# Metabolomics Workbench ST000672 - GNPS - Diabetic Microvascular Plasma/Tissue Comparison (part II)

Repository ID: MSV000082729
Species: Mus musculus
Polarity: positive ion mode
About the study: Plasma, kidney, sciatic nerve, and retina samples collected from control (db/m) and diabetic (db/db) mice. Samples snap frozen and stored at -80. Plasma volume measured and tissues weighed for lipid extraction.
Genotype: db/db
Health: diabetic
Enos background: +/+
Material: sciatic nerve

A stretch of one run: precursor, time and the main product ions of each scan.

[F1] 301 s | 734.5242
pic 184.0743 / 0.12
pic 549.4861 / 1.00
pic 593.4810 / 0.04
pic 593.5215 / 0.04

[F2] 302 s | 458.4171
pic 171.1003 / 0.04
pic 174.1452 / 0.07
pic 325.3106 / 0.07
pic 398.2871 / 0.10
pic 416.3049 / 0.03
pic 423.3677 / 0.02
pic 423.3893 / 0.07
pic 441.3016 / 0.03
pic 441.3823 / 0.11
pic 458.4133 / 1.00

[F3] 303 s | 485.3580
pic 101.1145 / 0.02
pic 365.2726 / 0.02
pic 425.3329 / 0.41
pic 427.3411 / 0.02
pic 485.3567 / 1.00

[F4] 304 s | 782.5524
pic 184.0730 / 0.02
pic 522.5222 / 0.13
pic 540.5351 / 0.22
pic 597.4941 / 0.02
pic 599.5016 / 0.05
pic 641.5106 / 0.02
pic 697.5262 / 0.04
pic 702.5853 / 0.12
pic 723.4882 / 0.06
pic 782.5573 / 1.00

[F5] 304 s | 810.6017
pic 285.2418 / 0.03
pic 533.4985 / 0.04
pic 623.5029 / 0.09
pic 624.5009 / 0.10
pic 625.5096 / 1.00
pic 730.5764 / 0.04
pic 810.5939 / 0.73

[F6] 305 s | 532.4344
pic 83.0894 / 0.10
pic 100.1123 / 0.32
pic 123.1196 / 0.32
pic 209.1297 / 0.11
pic 458.4044 / 0.22
pic 459.4027 / 1.00
pic 473.2837 / 0.11
pic 515.3505 / 0.36
pic 515.4008 / 0.15
pic 515.4159 / 0.44

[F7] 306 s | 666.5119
pic 184.0731 / 0.17
pic 590.4551 / 0.05
pic 608.4655 / 1.00
pic 666.5213 / 0.24

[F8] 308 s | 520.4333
pic 88.1125 / 0.75
pic 123.1191 / 0.25
pic 266.9973 / 0.22
pic 371.1052 / 0.39
pic 381.3599 / 0.69
pic 446.3906 / 0.19
pic 446.4105 / 0.42
pic 447.4020 / 0.91
pic 503.3165 / 0.40
pic 520.4366 / 1.00

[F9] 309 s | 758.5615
pic 184.0720 / 0.16
pic 515.4691 / 0.01
pic 573.4820 / 0.20
pic 573.5338 / 0.01
pic 599.4863 / 0.01
pic 617.5013 / 0.05
pic 698.5360 / 0.02
pic 758.5651 / 1.00

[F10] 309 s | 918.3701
pic 59.0626 / 0.05
pic 393.1667 / 0.04
pic 650.5057 / 0.12
pic 650.5417 / 0.06
pic 858.5081 / 0.21
pic 901.3364 / 1.00
pic 901.4088 / 0.04
pic 918.3621 / 0.16

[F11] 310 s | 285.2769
pic 142.0821 / 0.53
pic 165.0006 / 0.57
pic 181.0061 / 0.20
pic 181.0169 / 0.27
pic 201.1213 / 0.59
pic 225.1306 / 0.22
pic 240.1475 / 0.31
pic 267.1528 / 0.32
pic 268.1307 / 0.24
pic 285.2794 / 1.00

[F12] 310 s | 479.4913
pic 88.1138 / 1.00
pic 89.1173 / 0.21
pic 479.4920 / 0.54

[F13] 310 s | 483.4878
pic 83.0921 / 0.05
pic 100.1093 / 0.08
pic 100.1136 / 0.12
pic 100.1182 / 0.14
pic 132.1566 / 0.10
pic 384.3890 / 0.16
pic 483.4883 / 1.00

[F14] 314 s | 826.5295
pic 184.0746 / 0.31
pic 311.2577 / 0.29
pic 313.2751 / 0.65
pic 549.4829 / 1.00
pic 567.4918 / 0.29
pic 739.4492 / 0.16
pic 746.5631 / 0.59
pic 808.5770 / 0.57
pic 808.6044 / 0.15
pic 826.5347 / 0.84

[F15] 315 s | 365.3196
pic 59.0681 / 0.03
pic 84.0882 / 0.02
pic 157.0947 / 0.03
pic 157.1024 / 0.10
pic 159.1149 / 0.12
pic 240.1443 / 0.01
pic 264.1693 / 0.06
pic 323.1996 / 0.07
pic 347.2808 / 0.04
pic 365.3206 / 1.00

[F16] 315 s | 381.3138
pic 88.1145 / 0.22
pic 100.1167 / 0.23
pic 102.1309 / 0.39
pic 173.0945 / 0.51
pic 195.1201 / 0.43
pic 223.1498 / 0.46
pic 255.1687 / 0.12
pic 260.9591 / 1.00
pic 353.2890 / 0.44
pic 363.2953 / 0.59

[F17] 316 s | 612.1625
pic 184.0748 / 0.10
pic 185.0771 / 0.17
pic 207.0298 / 0.30
pic 281.0530 / 1.00
pic 297.0864 / 0.58
pic 299.0578 / 0.11
pic 355.0767 / 0.67
pic 594.4583 / 0.21
pic 595.1279 / 0.12
pic 612.1613 / 0.73

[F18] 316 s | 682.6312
pic 59.0659 / 0.09
pic 100.1104 / 0.20
pic 184.0729 / 0.29
pic 185.0794 / 0.17
pic 186.0712 / 0.07
pic 541.4613 / 0.12
pic 583.5093 / 0.08
pic 583.5400 / 0.08
pic 665.4573 / 0.35
pic 682.6377 / 1.00

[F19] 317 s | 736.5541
pic 184.0726 / 0.21
pic 595.4742 / 0.13
pic 678.5024 / 1.00
pic 736.5522 / 0.27

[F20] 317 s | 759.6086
pic 184.0727 / 0.28
pic 701.5547 / 1.00
pic 759.6071 / 0.15

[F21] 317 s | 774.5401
pic 184.0725 / 0.25
pic 354.2859 / 0.12
pic 575.5024 / 0.17
pic 594.5874 / 0.10
pic 701.5552 / 0.06
pic 714.3969 / 0.12
pic 716.5158 / 0.17
pic 724.5486 / 0.06
pic 730.9959 / 0.12
pic 774.5336 / 1.00

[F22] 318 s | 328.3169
pic 98.9827 / 0.11
pic 123.1117 / 0.05
pic 135.1190 / 0.14
pic 149.1394 / 0.09
pic 163.1513 / 0.07
pic 177.1572 / 0.07
pic 216.0247 / 0.08
pic 247.2447 / 0.23
pic 265.2542 / 0.25
pic 311.2946 / 1.00

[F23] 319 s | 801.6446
pic 184.0734 / 0.20
pic 392.2900 / 0.02
pic 393.2862 / 0.01
pic 503.2928 / 0.01
pic 616.5324 / 0.01
pic 618.4642 / 0.03
pic 739.4902 / 0.02
pic 739.5197 / 0.02
pic 742.4445 / 0.02
pic 801.6393 / 1.00

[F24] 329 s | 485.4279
pic 59.0634 / 0.24
pic 88.1159 / 0.08
pic 356.2117 / 0.05
pic 398.4042 / 0.01
pic 452.3587 / 0.09
pic 467.3502 / 0.19
pic 485.4331 / 1.00

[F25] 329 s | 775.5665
pic 184.0720 / 0.15
pic 589.5181 / 0.09
pic 590.5198 / 1.00

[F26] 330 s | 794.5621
pic 184.0724 / 0.11
pic 339.2894 / 0.01
pic 341.2903 / 0.01
pic 361.2738 / 0.02
pic 387.2903 / 0.04
pic 609.5206 / 0.12
pic 699.2806 / 0.01
pic 776.5272 / 0.01
pic 777.5707 / 0.01
pic 794.5627 / 1.00

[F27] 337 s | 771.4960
pic 184.0721 / 0.21
pic 335.2787 / 0.17
pic 339.2876 / 1.00
pic 340.2922 / 0.92
pic 386.2749 / 0.18
pic 433.2592 / 0.18
pic 586.5276 / 0.24
pic 645.4798 / 0.48
pic 753.5007 / 0.19
pic 769.0698 / 0.15

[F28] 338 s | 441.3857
pic 59.0657 / 0.91
pic 354.3218 / 0.15
pic 383.3208 / 0.15
pic 383.3380 / 1.00
pic 441.3863 / 0.81

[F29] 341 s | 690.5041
pic 184.0716 / 0.17
pic 549.4744 / 0.16
pic 575.4996 / 1.00
pic 673.4800 / 0.06

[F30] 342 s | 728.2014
pic 184.0721 / 0.34
pic 308.2922 / 1.00
pic 548.4968 / 0.04

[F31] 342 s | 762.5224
pic 577.5157 / 1.00
pic 621.4851 / 0.51
pic 762.5152 / 0.66

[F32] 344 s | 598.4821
pic 76.0236 / 0.07
pic 122.0278 / 0.11
pic 239.2396 / 0.04
pic 314.2446 / 0.08
pic 342.2425 / 0.41
pic 360.2538 / 0.44
pic 547.4438 / 0.09
pic 563.5248 / 0.07
pic 581.4536 / 0.09
pic 598.4846 / 1.00

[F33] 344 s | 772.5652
pic 184.0748 / 0.21
pic 264.2691 / 0.24
pic 386.2765 / 0.12
pic 587.5379 / 0.09
pic 592.5108 / 0.21
pic 592.5602 / 0.13
pic 610.5715 / 0.14
pic 631.4980 / 0.13
pic 754.5577 / 0.65
pic 772.5667 / 1.00

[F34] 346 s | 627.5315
pic 149.0745 / 0.02
pic 341.3055 / 0.10
pic 378.3721 / 0.02
pic 403.3570 / 0.01
pic 420.3830 / 0.07
pic 497.4131 / 0.46
pic 609.4634 / 0.22
pic 627.5324 / 1.00

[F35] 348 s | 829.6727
pic 184.0734 / 0.19
pic 185.0773 / 0.01
pic 603.5469 / 0.01
pic 627.5314 / 0.02
pic 646.4765 / 0.01
pic 730.4991 / 0.02
pic 770.4862 / 0.01
pic 811.5980 / 0.01
pic 811.6585 / 0.02
pic 829.6696 / 1.00

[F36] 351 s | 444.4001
pic 121.1010 / 0.15
pic 139.1136 / 0.20
pic 185.1161 / 0.51
pic 203.1269 / 0.09
pic 297.2429 / 0.13
pic 315.1744 / 0.13
pic 315.1936 / 0.06
pic 315.2598 / 0.14
pic 427.2863 / 0.12
pic 427.3819 / 1.00

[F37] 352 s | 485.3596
pic 59.0637 / 0.04
pic 219.0526 / 0.02
pic 441.3630 / 0.21
pic 467.3459 / 0.41
pic 485.3588 / 1.00

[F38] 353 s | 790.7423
pic 184.0732 / 0.08
pic 369.3507 / 0.26
pic 404.3897 / 0.09
pic 603.5329 / 0.13
pic 604.5364 / 0.18
pic 605.5397 / 1.00
pic 647.5074 / 0.05
pic 648.5035 / 0.07
pic 649.5077 / 0.60
pic 703.5735 / 0.13

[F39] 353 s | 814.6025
pic 184.0735 / 0.08
pic 627.5358 / 0.05
pic 628.5351 / 0.06
pic 629.5447 / 1.00
pic 673.5138 / 0.05
pic 756.5520 / 0.32

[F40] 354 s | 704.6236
pic 86.0979 / 0.04
pic 125.0001 / 0.11
pic 184.0730 / 1.00
pic 184.9621 / 0.04
pic 185.0753 / 0.43
pic 686.5643 / 0.16
pic 702.3293 / 0.07

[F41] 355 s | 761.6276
pic 184.0729 / 0.55
pic 185.0758 / 0.04
pic 703.5720 / 1.00

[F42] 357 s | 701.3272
pic 184.0726 / 0.14
pic 264.2690 / 0.24
pic 265.2703 / 0.17
pic 503.5013 / 0.10
pic 520.5062 / 0.08
pic 521.5085 / 0.38
pic 539.5231 / 0.06
pic 603.5274 / 0.05
pic 682.5655 / 0.08
pic 683.5607 / 1.00

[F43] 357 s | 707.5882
pic 124.9998 / 0.07
pic 184.0732 / 1.00
pic 185.0757 / 0.35
pic 578.5198 / 0.06
pic 705.2824 / 0.06

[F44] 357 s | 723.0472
pic 335.2590 / 0.13
pic 337.2743 / 0.51
pic 338.2774 / 0.31
pic 386.2443 / 0.29
pic 387.2517 / 0.13
pic 388.2582 / 0.08
pic 581.4929 / 0.29
pic 582.4953 / 0.50
pic 625.5174 / 0.14
pic 723.0461 / 1.00

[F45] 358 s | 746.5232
pic 184.0732 / 0.08
pic 310.2738 / 0.11
pic 311.2580 / 0.06
pic 339.2896 / 0.60
pic 359.2570 / 0.06
pic 362.2453 / 0.04
pic 385.2744 / 0.10
pic 561.5203 / 0.05
pic 605.4902 / 0.08
pic 746.5266 / 1.00

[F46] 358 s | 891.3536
pic 613.5550 / 0.03
pic 614.5572 / 0.14
pic 629.5514 / 0.03
pic 630.5557 / 0.05
pic 631.5575 / 0.13
pic 705.5823 / 0.12
pic 706.5835 / 0.84
pic 874.5873 / 0.07
pic 891.3531 / 1.00

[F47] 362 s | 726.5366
pic 262.2502 / 0.12
pic 339.2852 / 0.04
pic 388.2599 / 0.07
pic 528.5122 / 0.04
pic 546.5203 / 0.15
pic 564.5292 / 0.04
pic 585.4830 / 0.34
pic 600.4981 / 0.03
pic 708.5735 / 0.30
pic 726.5442 / 1.00

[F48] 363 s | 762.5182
pic 184.0726 / 0.73
pic 185.0755 / 0.07
pic 564.5325 / 0.15
pic 577.5156 / 1.00
pic 582.5396 / 0.16
pic 600.5544 / 0.30
pic 621.4858 / 0.39
pic 704.5761 / 0.14
pic 719.4656 / 0.12
pic 762.5087 / 0.27

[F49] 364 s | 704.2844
pic 124.9989 / 0.03
pic 184.0732 / 1.00
pic 185.0760 / 0.14
pic 282.2790 / 0.05
pic 686.5737 / 0.04

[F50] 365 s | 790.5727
pic 184.0734 / 0.19
pic 369.3516 / 0.04
pic 404.3916 / 0.01
pic 604.5373 / 0.02
pic 605.5410 / 0.12
pic 649.5156 / 0.46
pic 732.5502 / 0.41
pic 790.5616 / 1.00

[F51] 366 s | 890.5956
pic 613.5485 / 0.25
pic 705.5761 / 1.00
pic 792.6670 / 0.04
pic 832.5792 / 0.05
pic 873.5807 / 0.09
pic 890.5873 / 0.76

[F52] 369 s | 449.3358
pic 59.0638 / 0.66
pic 449.3375 / 1.00

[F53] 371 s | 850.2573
pic 184.0742 / 0.67
pic 355.0731 / 0.47
pic 371.1013 / 0.36
pic 445.1179 / 0.34
pic 665.5522 / 0.78
pic 733.5584 / 0.22
pic 806.5591 / 0.31
pic 832.6403 / 0.27
pic 832.6769 / 0.26
pic 850.2473 / 1.00

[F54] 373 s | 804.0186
pic 184.0717 / 1.00
pic 587.5449 / 0.22
pic 605.5513 / 0.23
pic 618.5532 / 0.36
pic 619.5436 / 0.16
pic 621.4817 / 0.36
pic 745.4715 / 0.36
pic 782.5735 / 0.18
pic 783.5728 / 0.29
pic 786.5588 / 0.22

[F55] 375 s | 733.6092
pic 86.0978 / 0.03
pic 124.9998 / 0.09
pic 184.0727 / 1.00
pic 185.0752 / 0.41
pic 731.2127 / 0.10

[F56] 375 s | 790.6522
pic 265.2522 / 0.03
pic 339.2891 / 0.03
pic 341.3046 / 0.03
pic 352.2841 / 0.05
pic 605.5464 / 1.00
pic 607.1615 / 0.05
pic 607.5305 / 0.03
pic 649.5167 / 0.13
pic 732.5501 / 0.05

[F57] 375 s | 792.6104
pic 605.5482 / 0.18
pic 606.5521 / 0.25
pic 607.5544 / 1.00
pic 651.5236 / 0.05

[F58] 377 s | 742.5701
pic 184.0727 / 0.24
pic 269.2252 / 0.04
pic 287.2365 / 0.05
pic 341.3054 / 0.12
pic 421.2714 / 0.05
pic 599.5010 / 0.04
pic 600.5086 / 0.06
pic 601.5146 / 1.00
pic 627.5318 / 0.82
pic 725.5064 / 0.18

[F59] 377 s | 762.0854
pic 125.0000 / 0.04
pic 184.0730 / 1.00
pic 185.0764 / 0.26
pic 186.0775 / 0.19
pic 187.0806 / 0.03
pic 577.5189 / 0.07
pic 577.5426 / 0.03
pic 621.5431 / 0.07

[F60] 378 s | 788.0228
pic 184.0735 / 0.06
pic 603.5319 / 1.00
